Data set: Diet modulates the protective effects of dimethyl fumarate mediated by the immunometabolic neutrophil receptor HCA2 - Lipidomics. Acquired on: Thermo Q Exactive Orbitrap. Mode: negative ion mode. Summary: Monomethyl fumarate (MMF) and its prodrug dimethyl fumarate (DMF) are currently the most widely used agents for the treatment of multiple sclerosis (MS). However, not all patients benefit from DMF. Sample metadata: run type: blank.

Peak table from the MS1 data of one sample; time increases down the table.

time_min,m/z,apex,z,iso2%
28.70,896.837,3.2e4,-,-
28.70,1260.741,2.9e4,-,-
28.70,684.747,2.1e4,-,-
28.70,774.544,2.0e4,-,-
28.70,960.800,2.0e4,-,-
28.70,1033.811,2.0e4,-,-
28.70,311.202,1.8e4,-,-
28.72,469.782,2.2e4,-,-
28.74,753.854,3.5e4,-,-
28.74,1070.796,3.2e4,-,-
28.74,1269.770,3.0e4,-,-
28.74,1100.799,2.4e4,-,-
28.74,604.919,2.4e4,-,-
28.74,1206.766,2.4e4,-,-
28.74,855.617,2.1e4,-,-
28.74,516.796,1.8e4,-,-
28.76,434.893,2.3e4,-,-
28.76,928.680,2.2e4,-,-
28.76,628.891,1.7e4,-,-
28.76,986.877,1.7e4,-,-
28.78,1202.783,3.6e4,-,-
28.78,1030.819,3.1e4,-,-
28.78,808.837,2.4e4,-,-
28.78,1323.116,2.3e4,-,-
28.78,966.739,2.1e4,-,-
28.78,784.536,2.1e4,-,-
28.78,1001.812,2.0e4,-,-
28.78,1044.834,2.0e4,-,-
28.78,963.023,1.8e4,-,-
28.80,712.890,2.5e4,-,-
28.80,854.806,1.9e4,-,-
28.83,894.843,3.7e4,-,-
28.83,714.929,2.7e4,-,-
28.83,1060.761,2.6e4,-,-
28.83,808.882,2.6e4,-,-
28.83,806.525,2.2e4,-,-
28.83,691.452,2.1e4,-,-
28.83,410.813,2.0e4,-,-
28.85,833.863,6.2e4,-,-
28.85,1082.811,3.2e4,-,-
